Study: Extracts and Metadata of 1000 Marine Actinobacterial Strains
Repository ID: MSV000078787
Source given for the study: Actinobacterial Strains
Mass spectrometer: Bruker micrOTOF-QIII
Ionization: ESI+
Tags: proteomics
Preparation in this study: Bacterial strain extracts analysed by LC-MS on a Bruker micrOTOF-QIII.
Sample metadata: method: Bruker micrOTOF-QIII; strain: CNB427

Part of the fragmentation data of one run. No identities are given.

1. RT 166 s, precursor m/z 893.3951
- Dominant (> 50 %): 446.2091
- Major (20–50 %): 500.2088; 499.1943; 447.2108
- Minor (5–20 %): 501.2150; 468.1896; 429.2033; 414.1805
- Trace (≤ 5 %): 448.2125

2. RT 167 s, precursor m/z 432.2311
- Dominant (> 50 %): 432.2278; 430.2129
- Major (20–50 %): 387.2053; 385.1910; 348.1328
- Minor (5–20 %): 400.1654; 386.2169; 363.1612; 357.1606; 304.1358

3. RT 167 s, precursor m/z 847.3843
- Dominant (> 50 %): 484.2197
- Major (20–50 %): 485.2231; 452.1964
- Minor (5–20 %): 808.0036; 454.2079; 453.1966; 447.2095; 446.2034; 416.1589; 386.1470

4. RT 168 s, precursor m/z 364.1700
- Dominant (> 50 %): 364.1674
- Major (20–50 %): 230.0549; 217.0950
- Minor (5–20 %): 336.1714; 322.1180; 321.1113; 231.0587
- Trace (≤ 5 %): 218.0969; 202.0588; 174.0865

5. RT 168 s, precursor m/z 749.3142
- Dominant (> 50 %): 386.1489
- Major (20–50 %): 387.1499; 383.1407
- Minor (5–20 %): 364.1664

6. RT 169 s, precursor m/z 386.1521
- Dominant (> 50 %): 291.0645; 273.0541; 255.0445
- Major (20–50 %): 364.1689; 309.0754; 304.0249; 292.0695; 256.0463; 230.0538; 217.0953

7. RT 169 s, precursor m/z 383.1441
- Dominant (> 50 %): 291.0646; 273.0539; 255.0432; 230.0530
- Major (20–50 %): 364.1662; 309.0759; 304.0272; 292.0688; 267.9991; 217.0948

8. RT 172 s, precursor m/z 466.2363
- Dominant (> 50 %): 379.1513; 282.1472
- Major (20–50 %): 380.1536; 364.1286; 336.1333; 295.0696; 202.0824
- Minor (5–20 %): 334.1423; 310.0945; 283.1505

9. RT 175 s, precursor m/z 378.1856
- Dominant (> 50 %): 378.1821; 230.0545
- Minor (5–20 %): 350.1857; 322.1174; 321.1106; 231.1033; 202.0585
- Trace (≤ 5 %): 287.1246; 232.1111; 203.1118

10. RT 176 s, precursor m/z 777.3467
- Dominant (> 50 %): 400.1635
- Major (20–50 %): 401.1651; 397.1557
- Minor (5–20 %): 434.1377; 398.1563; 397.6560; 378.1801
- Trace (≤ 5 %): 379.1834

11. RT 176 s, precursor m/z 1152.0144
- Dominant (> 50 %): 400.1635; 397.6577; 397.1579
- Major (20–50 %): 586.2463; 585.7448; 401.1630
- Minor (5–20 %): 586.7468; 416.1284; 398.1540; 378.1820

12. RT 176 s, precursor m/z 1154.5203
- Dominant (> 50 %): 400.1614; 397.1577
- Major (20–50 %): 586.2460; 585.7441; 401.1624; 397.6576
- Minor (5–20 %): 586.7458; 416.1284; 398.1548; 378.1817

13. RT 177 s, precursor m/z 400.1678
- Dominant (> 50 %): 305.0797; 287.0687; 269.0586
- Major (20–50 %): 400.1629; 378.1793; 323.0901; 304.0253; 231.1075; 230.0521
- Minor (5–20 %): 268.0062

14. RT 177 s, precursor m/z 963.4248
- Dominant (> 50 %): 397.6568; 397.1552
- Major (20–50 %): 586.2420; 585.7412; 378.1800
- Minor (5–20 %): 586.7437; 434.1372; 416.1272; 400.1620; 398.1573

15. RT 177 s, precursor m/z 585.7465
- Dominant (> 50 %): 434.1353; 397.1544; 378.1812
- Major (20–50 %): 416.1255; 397.6558; 379.1841; 305.0787; 287.0712; 269.0583
- Minor (5–20 %): 231.1085

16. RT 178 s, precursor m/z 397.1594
- Dominant (> 50 %): 305.0794; 287.0693; 269.0580
- Major (20–50 %): 378.1789; 323.0897; 304.0255; 268.0028; 231.1073; 230.0533
- Minor (5–20 %): 286.0157

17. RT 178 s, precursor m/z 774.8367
- Dominant (> 50 %): 400.1625
- Minor (5–20 %): 401.1653; 397.6548; 397.1551; 379.1836; 378.1816

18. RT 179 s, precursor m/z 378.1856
- Dominant (> 50 %): 378.1815
- Major (20–50 %): 231.1089; 230.0541
- Minor (5–20 %): 350.1886; 322.1181; 321.1104; 232.1097; 202.0594
- Trace (≤ 5 %): 274.1183; 188.1097

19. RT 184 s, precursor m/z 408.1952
- Dominant (> 50 %): 376.1641
- Major (20–50 %): 377.1691; 285.1102
- Minor (5–20 %): 391.1653; 363.1711; 336.0977; 331.1422; 320.1039; 286.1151; 272.1029

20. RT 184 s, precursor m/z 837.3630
- Dominant (> 50 %): 430.1727
- Major (20–50 %): 431.1761
- Minor (5–20 %): 515.2623
- Trace (≤ 5 %): 516.2651

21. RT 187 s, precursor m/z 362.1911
- Dominant (> 50 %): 362.1876
- Major (20–50 %): 214.0586
- Minor (5–20 %): 306.1223; 305.1171; 215.1072; 186.0623
- Trace (≤ 5 %): 317.1659; 271.1331; 249.1030; 188.1392

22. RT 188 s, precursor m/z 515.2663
- Dominant (> 50 %): 515.2639
- Major (20–50 %): 184.0706
- Minor (5–20 %): 502.3329; 473.2036; 457.2417

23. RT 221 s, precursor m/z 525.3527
- Dominant (> 50 %): 525.3508

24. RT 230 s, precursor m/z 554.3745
- Dominant (> 50 %): 554.3748

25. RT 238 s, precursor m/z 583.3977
- Dominant (> 50 %): 583.8968; 583.3929

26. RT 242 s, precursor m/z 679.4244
- Dominant (> 50 %): 679.4166
- Minor (5–20 %): 538.4863; 537.4863
- Trace (≤ 5 %): 268.2598

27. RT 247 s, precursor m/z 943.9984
- Dominant (> 50 %): 660.2916; 659.2849
- Minor (5–20 %): 662.2977; 661.2920
- Trace (≤ 5 %): 663.3034; 643.3577; 325.2083

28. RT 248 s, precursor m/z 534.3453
- Dominant (> 50 %): 534.3397
- Major (20–50 %): 423.2006; 422.2083

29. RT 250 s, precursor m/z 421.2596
- Dominant (> 50 %): 421.2556
- Minor (5–20 %): 309.1320
- Trace (≤ 5 %): 365.2007; 361.2344; 310.1323; 249.1149

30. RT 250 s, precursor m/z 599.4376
- Dominant (> 50 %): 337.2055; 319.1942
- Major (20–50 %): 338.2082
- Minor (5–20 %): 571.4080; 447.2943; 355.2140; 325.2115; 320.1965

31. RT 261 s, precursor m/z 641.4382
- Dominant (> 50 %): 641.4357
- Minor (5–20 %): 606.3918
- Trace (≤ 5 %): 606.8979

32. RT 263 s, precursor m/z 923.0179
- Dominant (> 50 %): 923.0131; 789.9888
- Major (20–50 %): 677.9803
- Minor (5–20 %): 565.9573; 516.3295; 467.3134

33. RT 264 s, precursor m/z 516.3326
- Dominant (> 50 %): 516.3278
- Minor (5–20 %): 457.3065; 456.3071; 404.2073; 248.1249; 202.1169
- Trace (≤ 5 %): 344.1864; 267.1426; 266.1370; 249.1296

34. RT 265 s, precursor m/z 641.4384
- Dominant (> 50 %): 641.9366; 641.4325

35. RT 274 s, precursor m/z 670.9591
- Dominant (> 50 %): 670.9568
- Minor (5–20 %): 667.4092

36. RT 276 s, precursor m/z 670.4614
- Dominant (> 50 %): 670.9582; 670.4562

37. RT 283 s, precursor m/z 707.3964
- Dominant (> 50 %): 707.3920
- Minor (5–20 %): 705.5113

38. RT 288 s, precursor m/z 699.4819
- Dominant (> 50 %): 699.4787
- Minor (5–20 %): 288.9210

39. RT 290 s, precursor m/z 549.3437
- Dominant (> 50 %): 549.3397
- Major (20–50 %): 489.3217
- Minor (5–20 %): 490.3296; 437.2196; 433.2480; 225.0707

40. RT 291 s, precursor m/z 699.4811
- Dominant (> 50 %): 699.4770
- Trace (≤ 5 %): 288.9178

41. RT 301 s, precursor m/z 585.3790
- Dominant (> 50 %): 583.3629
- Major (20–50 %): 585.3779

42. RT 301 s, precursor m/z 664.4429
- Dominant (> 50 %): 664.4368
- Minor (5–20 %): 662.4149

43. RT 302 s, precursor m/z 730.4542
- Dominant (> 50 %): 728.4997
- Major (20–50 %): 730.4518
- Minor (5–20 %): 672.4482
- Trace (≤ 5 %): 670.4256; 498.2822; 346.1653; 328.1573; 306.1739; 300.1624

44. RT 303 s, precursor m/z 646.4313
- Dominant (> 50 %): 646.4282; 644.4125; 642.9276
- Major (20–50 %): 643.4269
- Minor (5–20 %): 643.9302; 642.4263; 586.3996; 584.3910; 472.2672; 262.1425

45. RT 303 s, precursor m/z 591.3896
- Dominant (> 50 %): 591.3878
- Minor (5–20 %): 479.2575

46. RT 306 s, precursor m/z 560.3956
- Dominant (> 50 %): 560.3912; 558.3756
- Minor (5–20 %): 503.3344; 448.2668; 447.2531; 446.2492
- Trace (≤ 5 %): 449.2733

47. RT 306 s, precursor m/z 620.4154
- Dominant (> 50 %): 620.9141; 620.4117

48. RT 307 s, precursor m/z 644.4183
- Dominant (> 50 %): 644.4148; 586.4089; 474.2815
- Major (20–50 %): 642.4398; 534.3038; 526.3849; 478.3221; 477.3204; 414.2616; 280.1564

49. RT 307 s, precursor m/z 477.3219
- Dominant (> 50 %): 477.3187
- Minor (5–20 %): 365.1948
- Trace (≤ 5 %): 417.2908; 366.1998; 153.0493

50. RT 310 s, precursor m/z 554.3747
- Dominant (> 50 %): 554.3731
- Trace (≤ 5 %): 551.6318; 391.2859

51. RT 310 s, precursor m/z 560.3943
- Dominant (> 50 %): 560.3921
- Minor (5–20 %): 558.3807; 501.3710; 500.3696; 498.3597; 448.2670; 388.2466
- Trace (≤ 5 %): 236.1310

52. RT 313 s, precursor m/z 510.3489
- Dominant (> 50 %): 510.3473
- Minor (5–20 %): 413.2624

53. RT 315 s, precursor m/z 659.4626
- Dominant (> 50 %): 598.4066; 486.2808; 426.2603; 292.1570; 274.1442
- Major (20–50 %): 599.4194; 546.3036; 374.1591; 246.1458; 228.1351

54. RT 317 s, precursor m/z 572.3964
- Dominant (> 50 %): 572.3928
- Minor (5–20 %): 512.3727; 460.2669; 400.2458; 266.1387; 248.1278
- Trace (≤ 5 %): 513.3756; 461.2694; 288.1193; 202.1184

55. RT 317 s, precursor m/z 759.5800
- Dominant (> 50 %): 758.0228; 757.5170; 391.2831
- Minor (5–20 %): 392.2838
- Trace (≤ 5 %): 279.1534

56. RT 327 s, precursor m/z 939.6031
- Dominant (> 50 %): 939.5984
- Trace (≤ 5 %): 937.5816; 662.4199; 661.4090; 226.9493

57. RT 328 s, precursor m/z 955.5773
- Dominant (> 50 %): 955.5714
- Minor (5–20 %): 749.5397; 748.5419
- Trace (≤ 5 %): 953.5673

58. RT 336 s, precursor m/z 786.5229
- Dominant (> 50 %): 786.5179
- Minor (5–20 %): 727.5074; 726.4913; 666.4711; 615.3862; 614.3725; 554.3441; 346.1674; 300.1613; 254.1571

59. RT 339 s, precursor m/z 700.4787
- Dominant (> 50 %): 700.4755
- Minor (5–20 %): 640.4590; 588.3505; 528.3340; 416.2119; 362.9296; 320.1451; 302.1380; 246.1464; 226.9509

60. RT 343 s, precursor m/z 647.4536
- Dominant (> 50 %): 647.4482
- Minor (5–20 %): 536.3129; 535.3224
- Trace (≤ 5 %): 226.9498

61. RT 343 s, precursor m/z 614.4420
- Dominant (> 50 %): 614.4382
- Major (20–50 %): 502.3142
- Minor (5–20 %): 503.3175; 390.1940

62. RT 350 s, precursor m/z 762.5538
- Dominant (> 50 %): 762.5499
- Trace (≤ 5 %): 226.9458

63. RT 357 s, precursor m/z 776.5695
- Dominant (> 50 %): 776.5649
- Trace (≤ 5 %): 773.5634; 758.5598; 496.3205

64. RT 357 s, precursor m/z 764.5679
- Dominant (> 50 %): 764.5654
- Minor (5–20 %): 226.9514

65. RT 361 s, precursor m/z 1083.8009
- Dominant (> 50 %): 553.3922
- Major (20–50 %): 554.3940; 313.1819
- Minor (5–20 %): 555.3915; 314.1844

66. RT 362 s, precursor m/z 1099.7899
- Dominant (> 50 %): 553.3892
- Major (20–50 %): 554.3890; 313.1815
- Minor (5–20 %): 569.3790; 555.3888; 314.1843
- Trace (≤ 5 %): 430.9160; 226.9494

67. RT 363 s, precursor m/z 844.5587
- Dominant (> 50 %): 776.5625
- Major (20–50 %): 777.5676
- Minor (5–20 %): 778.5718; 226.9517
- Trace (≤ 5 %): 569.3909

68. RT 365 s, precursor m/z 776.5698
- Dominant (> 50 %): 776.5663
- Trace (≤ 5 %): 496.3151

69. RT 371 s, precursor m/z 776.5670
- Dominant (> 50 %): 663.4078
- Major (20–50 %): 664.4048; 552.2818; 551.2790
- Minor (5–20 %): 774.5462; 533.2650; 439.1640; 362.9256

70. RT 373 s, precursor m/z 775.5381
- Dominant (> 50 %): 775.5324
- Minor (5–20 %): 664.4125; 663.4067; 551.2758; 362.9223; 226.9517
- Trace (≤ 5 %): 645.4020; 552.2834; 533.2646

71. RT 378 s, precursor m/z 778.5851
- Dominant (> 50 %): 778.5829
- Trace (≤ 5 %): 776.5466; 775.5319; 598.5124; 497.3250; 496.3269; 463.3021; 348.2852

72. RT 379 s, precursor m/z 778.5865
- Dominant (> 50 %): 778.5815
- Trace (≤ 5 %): 776.5566; 775.5269; 616.5260; 598.5236; 506.3152; 497.3283; 496.3282; 348.2889

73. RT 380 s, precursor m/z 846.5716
- Dominant (> 50 %): 778.5809
- Major (20–50 %): 779.5859
- Minor (5–20 %): 843.5787; 842.5793; 800.5656; 780.5889
- Trace (≤ 5 %): 844.5754; 781.5876

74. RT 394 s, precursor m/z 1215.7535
- Dominant (> 50 %): 1215.7454

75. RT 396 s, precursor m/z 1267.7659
- Dominant (> 50 %): 1200.7773; 1199.7700
- Major (20–50 %): 1201.7739
- Minor (5–20 %): 1202.7819

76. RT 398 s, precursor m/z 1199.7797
- Dominant (> 50 %): 1199.7726
- Trace (≤ 5 %): 1197.7635; 226.9477

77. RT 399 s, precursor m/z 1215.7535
- Dominant (> 50 %): 1215.7468
- Trace (≤ 5 %): 1213.7294; 430.9113; 226.9522

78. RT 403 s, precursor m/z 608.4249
- Dominant (> 50 %): 608.4196
- Minor (5–20 %): 608.7486

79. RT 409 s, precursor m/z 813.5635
- Dominant (> 50 %): 813.5585

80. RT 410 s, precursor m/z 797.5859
- Dominant (> 50 %): 797.5829
- Minor (5–20 %): 226.9521

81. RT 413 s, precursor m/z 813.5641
- Dominant (> 50 %): 813.5593
- Trace (≤ 5 %): 226.9536

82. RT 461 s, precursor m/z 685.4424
- Dominant (> 50 %): 685.4354
- Trace (≤ 5 %): 226.9496

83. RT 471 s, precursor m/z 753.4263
- Dominant (> 50 %): 711.3817; 710.3828; 709.3790
- Major (20–50 %): 712.3840
- Minor (5–20 %): 713.3812; 695.3535; 694.3517; 693.3481

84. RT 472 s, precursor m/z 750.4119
- Dominant (> 50 %): 711.3806; 710.3837; 709.3809
- Minor (5–20 %): 712.3802; 695.3522; 694.3507; 693.3497

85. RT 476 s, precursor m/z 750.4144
- Dominant (> 50 %): 711.3840; 709.3844
- Major (20–50 %): 710.3880
- Minor (5–20 %): 712.3859; 693.3517
- Trace (≤ 5 %): 695.3529; 694.3545

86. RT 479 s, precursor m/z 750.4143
- Dominant (> 50 %): 710.3864; 709.3835
- Major (20–50 %): 711.3829
- Minor (5–20 %): 712.3848; 695.3491; 694.3577; 693.3501
